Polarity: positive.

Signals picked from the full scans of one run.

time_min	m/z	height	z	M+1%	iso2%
38.69	641.270	1.4e4	-	-	-
38.69	812.415	1.3e4	-	-	-
38.69	612.289	9.9e3	-	-	-
38.69	405.209	8.0e3	-	-	-
38.73	308.000	2.2e4	-	-	-
38.73	1123.749	8.7e3	-	-	-
38.76	541.281	3.2e4	-	-	-
38.76	540.604	1.9e4	-	-	-
38.76	188.019	1.8e4	-	-	-
38.76	223.493	1.3e4	-	-	-
38.79	726.345	1.7e4	-	-	-
38.79	495.114	1.0e4	-	-	-
38.79	1118.764	9.2e3	-	-	-
38.83	188.016	2.1e4	-	-	-
38.86	726.376	1.6e4	-	-	-
38.86	512.272	1.1e4	-	-	-
38.86	345.282	9.0e3	-	-	-
38.93	493.116	9.2e3	-	-	-
39.00	188.019	1.7e4	-	-	-
39.00	1104.705	1.4e4	-	-	-
39.03	381.035	2.9e4	-	-	-
39.03	188.016	2.2e4	-	-	-
39.03	607.264	1.4e4	-	-	-
39.03	117.591	1.3e4	-	-	-
39.03	540.938	1.2e4	-	-	-
39.03	561.818	8.9e3	-	-	-
39.06	189.016	1.6e4	-	-	-
39.06	143.118	1.2e4	-	-	-
39.09	188.020	1.7e4	-	-	-
39.09	1141.657	1.3e4	-	-	-
39.13	223.494	1.1e4	-	-	-
39.16	249.206	2.1e4	-	-	-
39.16	551.330	8.7e3	-	-	-
39.19	463.130	1.8e4	-	-	-
39.19	309.997	1.7e4	-	-	-
39.19	341.250	1.1e4	-	-	-
39.19	189.020	6.2e3	-	-	-
39.26	382.029	2.5e4	-	-	-
39.26	1132.738	1.8e4	-	-	-
39.26	345.282	1.1e4	-	-	-
39.26	810.953	7.6e3	-	-	-
39.26	1119.764	6.6e3	-	-	-
39.29	195.087	8.7e3	-	-	-
39.29	609.316	6.6e3	-	-	-
39.29	1101.765	6.2e3	-	-	-
39.32	308.000	2.4e4	-	-	-
39.32	480.156	1.3e4	-	-	-
39.32	609.235	9.8e3	-	-	-
39.32	818.914	9.3e3	-	-	-
39.39	381.035	3.3e4	-	-	-
39.39	117.589	1.3e4	-	-	-
39.39	482.323	1.2e4	-	-	-
39.39	188.021	1.1e4	-	-	-
39.42	343.266	1.4e4	-	-	-
39.42	359.261	9.5e3	-	-	-
39.42	561.840	9.5e3	-	-	-
39.45	253.086	3.2e4	-	-	-
39.45	1133.741	1.4e4	-	-	-
39.49	540.593	1.4e4	-	-	-
39.49	304.646	1.2e4	-	-	-
39.49	143.118	9.3e3	-	-	-
39.49	727.348	8.6e3	-	-	-
39.49	811.439	8.2e3	-	-	-
39.52	478.286	1.9e4	-	-	-
39.52	1124.752	5.2e3	-	-	-
39.55	478.277	2.1e4	-	-	-
39.58	327.271	1.0e4	-	-	-
39.61	512.272	9.3e3	-	-	-
39.61	469.347	8.7e3	-	-	-
39.64	381.026	7.3e3	-	-	-
39.64	559.363	7.0e3	-	-	-
39.64	304.628	4.7e3	-	-	-
39.71	728.366	1.7e4	-	-	-
39.71	612.208	1.6e4	-	-	-
39.74	541.615	1.3e4	-	-	-
39.74	727.329	1.2e4	-	-	-
39.74	1124.722	1.0e4	-	-	-
39.74	143.118	1.0e4	-	-	-
39.74	612.289	9.8e3	-	-	-
39.74	493.116	8.4e3	-	-	-
39.74	470.341	8.2e3	-	-	-
39.74	561.818	8.1e3	-	-	-
39.74	1118.763	7.5e3	1	109	-
39.78	188.016	2.0e4	-	-	-
39.78	309.997	2.0e4	-	-	-
39.78	540.622	1.0e4	-	-	-
39.78	266.227	5.8e3	-	-	-
39.81	811.903	1.5e4	-	-	-
39.81	327.271	1.1e4	-	-	-
39.84	189.015	1.4e4	-	-	-
39.84	188.021	1.1e4	-	-	-
39.84	810.954	7.4e3	-	-	-
39.84	541.292	6.3e3	-	-	-
39.88	304.646	1.2e4	-	-	-
39.88	561.826	6.7e3	-	-	-
39.91	480.156	1.4e4	-	-	-
39.91	189.018	1.4e4	-	-	-
39.94	1101.761	8.0e3	-	-	-
39.94	235.186	5.9e3	-	-	-
39.94	541.262	5.9e3	-	-	-
39.97	520.322	3.4e4	-	-	-
39.97	382.029	2.7e4	-	-	-
39.97	520.348	2.1e4	-	-	-
39.97	309.997	1.9e4	-	-	-
39.97	223.492	1.1e4	-	-	-
39.97	224.185	9.4e3	-	-	-
39.97	611.262	9.2e3	-	-	-
39.97	117.590	9.0e3	-	-	-
39.97	266.235	6.1e3	-	-	-
39.97	270.307	5.5e3	-	-	-
40.00	469.347	9.0e3	-	-	-
40.00	1118.764	6.8e3	-	-	-
40.03	811.401	2.8e4	-	-	-
40.03	726.389	9.6e3	-	-	-
40.03	520.355	7.0e3	-	-	-
40.06	551.351	3.7e4	-	-	-
40.06	1102.621	1.1e4	-	-	-
40.06	727.348	8.1e3	-	-	-
40.09	1104.704	1.2e4	-	-	-
40.12	189.015	1.5e4	-	-	-
40.12	189.019	1.2e4	-	-	-
40.12	811.879	8.4e3	-	-	-
40.16	304.634	2.1e4	-	-	-
40.16	469.339	9.9e3	-	-	-
40.22	188.019	2.0e4	-	-	-
40.22	1125.608	7.9e3	-	-	-
40.22	381.041	5.5e3	-	-	-
40.26	266.232	3.3e4	-	-	-
40.26	810.955	8.3e3	-	-	-
40.26	610.211	7.2e3	-	-	-
40.29	610.274	2.5e4	1	32	-
40.29	377.032	1.8e4	-	-	-
40.29	818.913	1.4e4	-	-	-
40.29	378.048	9.5e3	-	-	-
40.29	376.287	5.5e3	-	-	-
40.32	308.000	2.0e4	-	-	-
40.32	117.589	1.3e4	-	-	-
40.32	327.271	1.3e4	-	-	-
40.32	381.025	7.7e3	-	-	-
40.36	405.201	7.0e3	-	-	-
40.36	540.956	6.4e3	-	-	-
40.39	249.206	1.6e4	-	-	-
40.39	143.118	1.2e4	-	-	-
40.39	726.377	1.2e4	-	-	-
40.42	381.035	3.5e4	1	21	-
40.42	343.266	1.6e4	-	-	-
40.42	345.281	1.2e4	-	-	-
40.42	981.473	7.4e3	-	-	-
40.46	266.232	3.2e4	-	-	-
40.46	1118.764	8.9e3	-	-	-
40.49	376.305	2.0e4	-	-	-
40.49	304.646	9.9e3	-	-	-
40.52	1017.517	2.8e4	1	60	-
40.52	216.119	1.5e4	-	-	-
40.52	207.603	1.3e4	-	-	-
40.52	1124.722	1.2e4	-	-	-
40.52	551.330	7.9e3	-	-	-
40.54	1103.702	3.4e4	-	-	-
40.54	846.424	2.5e4	1	65	-
40.54	531.273	2.2e4	-	-	-
40.54	1023.419	2.2e4	-	-	-
40.54	432.249	2.1e4	-	-	-
40.54	790.202	1.7e4	-	-	-
40.54	389.111	1.6e4	-	-	-
40.54	216.115	1.6e4	-	-	-
40.54	792.198	1.6e4	1	51	-
40.54	453.167	1.4e4	-	-	-
40.54	117.589	1.3e4	-	-	-
40.54	792.223	1.1e4	-	-	-
40.54	223.491	9.4e3	-	-	-
40.54	380.016	5.6e3	-	-	-
40.57	299.149	2.9e4	-	-	-
40.57	382.029	2.5e4	-	-	-
40.57	846.396	2.4e4	1	75	-
40.57	433.237	2.2e4	-	-	-
40.57	460.269	1.7e4	-	-	-
40.57	189.018	1.4e4	-	-	-
40.57	512.273	8.9e3	-	-	-
40.57	235.185	7.1e3	-	-	-
40.60	1018.018	2.5e4	2	65	-
40.60	216.120	1.9e4	-	-	-
40.60	794.235	1.6e4	-	-	-
40.60	216.116	1.4e4	-	-	-
40.60	561.818	1.1e4	-	-	-
40.60	223.487	1.1e4	-	-	-
40.60	207.606	8.6e3	-	-	-
40.63	381.035	3.2e4	-	-	-
40.63	284.331	2.2e4	-	-	-
40.63	532.348	2.2e4	-	-	-
40.63	726.343	7.8e3	-	-	-
40.66	188.016	2.1e4	-	-	-
40.69	304.635	1.5e4	-	-	-
40.69	611.263	6.7e3	-	-	-
40.72	309.997	2.2e4	-	-	-
40.72	315.092	1.4e4	-	-	-
40.72	540.621	8.6e3	-	-	-
40.75	253.086	2.3e4	-	-	-
40.75	540.593	1.7e4	-	-	-
40.75	540.604	1.7e4	-	-	-
40.75	1119.647	1.5e4	-	-	-
40.75	304.636	9.7e3	-	-	-
40.79	541.280	3.7e4	-	-	-
40.79	551.853	2.2e4	-	-	-
40.79	249.206	1.2e4	-	-	-
40.82	625.275	1.9e4	-	-	-
40.82	405.208	7.3e3	-	-	-
40.85	253.086	2.3e4	-	-	-
40.85	223.488	1.2e4	-	-	-
40.85	235.173	9.3e3	-	-	-
40.85	236.176	9.3e3	-	-	-
40.85	379.043	9.0e3	-	-	-
40.85	235.191	4.2e3	-	-	-
40.89	381.035	3.3e4	-	-	-
40.89	541.281	3.0e4	-	-	-
40.89	610.273	2.2e4	-	-	-
40.89	315.093	1.4e4	-	-	-
40.89	143.118	9.2e3	-	-	-
40.89	551.331	7.2e3	-	-	-
40.89	378.018	5.7e3	-	-	-
40.92	308.000	2.2e4	-	-	-
40.92	235.185	8.0e3	-	-	-
40.95	728.366	2.3e4	-	-	-
40.95	470.356	2.0e4	-	-	-
40.95	818.913	1.4e4	-	-	-
40.95	1125.607	1.1e4	-	-	-
40.95	1120.664	6.3e3	-	-	-
40.99	540.938	1.8e4	-	-	-
40.99	304.646	1.1e4	-	-	-
40.99	811.443	8.5e3	-	-	-
41.02	188.019	2.2e4	-	-	-
41.02	1495.848	1.5e4	-	-	-
41.02	189.018	1.4e4	-	-	-
41.02	223.491	1.2e4	-	-	-
41.02	727.348	8.7e3	-	-	-
41.02	1101.763	6.9e3	-	-	-
41.02	609.234	6.5e3	-	-	-
41.05	1119.768	9.8e3	-	-	-
41.05	1140.620	6.7e3	-	-	-
41.09	381.035	3.1e4	-	-	-
41.09	382.029	2.1e4	-	-	-
41.09	189.018	1.2e4	-	-	-
41.09	304.646	8.7e3	-	-	-
41.12	559.364	1.1e4	2	61	-
41.12	405.200	7.2e3	-	-	-
41.15	117.590	1.5e4	-	-	-
41.15	379.029	1.3e4	-	-	-
41.18	358.368	2.7e4	-	-	-
41.18	480.156	1.7e4	-	-	-
41.18	249.206	1.4e4	-	-	-
41.18	541.614	1.2e4	-	-	-
41.18	810.453	1.0e4	-	-	-
41.22	309.997	1.8e4	-	-	-
41.25	610.296	1.3e4	-	-	-
41.25	1123.749	9.7e3	-	-	-
41.25	343.266	7.2e3	-	-	-
41.28	1495.816	1.5e4	-	-	-
41.28	258.206	1.1e4	-	-	-
41.28	454.304	1.1e4	-	-	-
41.31	189.018	1.1e4	-	-	-
41.34	382.029	2.0e4	-	-	-
41.34	253.086	1.9e4	-	-	-
41.34	493.117	1.0e4	-	-	-
41.34	143.117	9.6e3	-	-	-
41.34	811.877	9.3e3	-	-	-
41.34	117.591	8.7e3	-	-	-
41.37	381.035	2.8e4	-	-	-
41.37	405.447	1.4e4	-	-	-
41.37	559.341	1.2e4	-	-	-
41.37	1120.651	8.7e3	-	-	-
41.37	727.380	7.1e3	-	-	-
41.40	726.345	2.0e4	-	-	-
41.40	363.171	9.7e3	-	-	-
41.43	1118.645	2.5e4	-	-	-
41.43	382.029	2.3e4	-	-	-
41.43	612.208	1.7e4	-	-	-
41.43	610.210	1.1e4	-	-	-
41.43	304.645	7.5e3	-	-	-
41.47	188.020	1.6e4	-	-	-
41.47	843.453	1.4e4	-	-	-
41.47	469.347	1.2e4	-	-	-
41.47	469.339	1.1e4	-	-	-
41.50	308.000	2.2e4	-	-	-
41.50	327.271	1.4e4	-	-	-
41.50	101.071	8.3e3	-	-	-
41.50	376.287	8.1e3	-	-	-
41.50	834.406	7.2e3	-	-	-
41.53	253.086	1.7e4	-	-	-
41.53	224.186	7.3e3	-	-	-
41.60	811.401	2.4e4	-	-	-
41.63	381.035	3.1e4	-	-	-
41.63	612.288	1.2e4	-	-	-
41.63	189.017	1.2e4	-	-	-
41.63	338.340	9.7e3	-	-	-
41.73	818.412	2.1e4	-	-	-
41.73	309.997	1.7e4	-	-	-
41.73	223.491	1.3e4	-	-	-
41.73	495.114	1.1e4	-	-	-
41.73	1104.705	8.8e3	-	-	-
41.76	304.646	9.4e3	-	-	-
41.76	480.142	7.4e3	-	-	-
41.82	810.452	1.1e4	-	-	-
41.85	189.015	1.7e4	-	-	-
41.85	117.589	1.5e4	-	-	-
41.88	253.086	1.5e4	-	-	-
41.88	327.271	1.2e4	-	-	-
41.88	726.389	9.5e3	-	-	-
41.88	1124.754	8.5e3	-	-	-
41.91	308.000	2.1e4	-	-	-
41.91	1133.740	1.4e4	-	-	-
41.94	382.029	2.4e4	-	-	-
41.94	610.305	1.1e4	-	-	-
41.97	188.018	1.8e4	-	-	-
41.97	1123.750	8.9e3	-	-	-
42.01	381.035	3.5e4	-	-	-
42.01	583.414	3.0e4	1	50	-
42.04	309.997	2.0e4	-	-	-
42.04	189.018	1.4e4	-	-	-
42.04	345.282	1.1e4	-	-	-
42.04	469.347	9.7e3	-	-	-
42.04	469.360	7.3e3	-	-	-
42.07	304.645	9.1e3	-	-	-
42.07	405.208	7.0e3	-	-	-
42.17	541.281	3.3e4	-	-	-
42.17	117.590	1.5e4	-	-	-
42.17	341.250	1.3e4	-	-	-
42.17	540.621	8.3e3	-	-	-
42.20	308.000	2.3e4	-	-	-
42.20	812.417	1.0e4	-	-	-
42.24	188.016	2.3e4	-	-	-
42.24	188.019	2.0e4	-	-	-
42.24	1495.820	1.8e4	-	-	-
42.24	143.118	1.1e4	-	-	-
42.24	541.613	9.4e3	-	-	-
42.24	1139.574	8.3e3	-	-	-
42.27	610.296	1.3e4	-	-	-
42.27	389.111	1.2e4	-	-	-
42.27	811.879	9.1e3	-	-	-
42.30	377.046	9.9e3	-	-	-
42.30	611.264	7.8e3	-	-	-
42.33	327.271	2.2e4	-	-	-
42.33	223.486	8.1e3	-	-	-
42.36	522.355	1.6e4	-	-	-
42.36	380.039	1.3e4	-	-	-
42.36	189.018	1.2e4	-	-	-
42.36	117.590	9.6e3	-	-	-
42.40	480.302	1.8e4	-	-	-
42.40	480.293	1.3e4	-	-	-
42.40	610.210	8.0e3	-	-	-
42.40	609.235	7.6e3	-	-	-
42.40	376.020	4.9e3	-	-	-
42.43	338.341	2.0e4	-	-	-
42.43	811.440	7.2e3	-	-	-
42.46	381.041	5.2e3	-	-	-
42.49	1118.763	1.1e4	-	-	-
42.49	727.348	9.4e3	-	-	-
42.52	266.232	3.4e4	-	-	-
42.52	1119.651	1.8e4	-	-	-
42.52	345.282	1.4e4	-	-	-
42.52	405.447	9.8e3	-	-	-
42.52	561.826	9.8e3	-	-	-
42.52	810.453	8.5e3	-	-	-
42.56	338.341	2.3e4	-	-	-
42.59	379.043	7.2e3	-	-	-
42.62	470.356	3.5e4	-	-	-
42.62	309.997	1.9e4	-	-	-
42.66	1495.842	1.7e4	-	-	-
42.66	378.017	8.3e3	-	-	-
42.66	311.994	6.5e3	-	-	-
42.69	541.280	3.3e4	-	-	-
42.69	382.029	2.4e4	-	-	-
42.69	189.015	1.4e4	-	-	-
42.69	811.903	1.3e4	-	-	-
42.69	304.645	1.0e4	-	-	-
42.69	1140.576	8.1e3	-	-	-
42.69	235.165	6.7e3	-	-	-
42.72	338.341	1.9e4	-	-	-
42.72	405.448	8.1e3	-	-	-
42.76	811.876	6.6e3	-	-	-
42.82	726.376	2.0e4	-	-	-
42.82	379.045	1.1e4	-	-	-
42.82	235.185	1.1e4	-	-	-
42.82	266.227	5.9e3	-	-	-
42.85	1495.826	1.4e4	-	-	-
42.85	812.417	1.1e4	-	-	-
42.85	493.116	9.3e3	-	-	-
42.92	522.337	1.3e4	-	-	-
42.92	522.364	1.3e4	-	-	-
42.92	540.938	1.0e4	-	-	-
42.92	1119.768	8.1e3	-	-	-
42.95	609.235	9.2e3	-	-	-
42.98	308.003	5.7e3	-	-	-
43.01	308.000	2.6e4	-	-	-
43.01	468.308	1.6e4	-	-	-
43.04	1139.570	9.5e3	-	-	-
43.07	188.019	2.0e4	-	-	-
43.07	117.589	1.8e4	-	-	-
43.07	117.590	1.7e4	-	-	-
43.07	249.206	1.5e4	-	-	-
43.07	1118.764	8.8e3	-	-	-
43.07	377.046	8.7e3	-	-	-
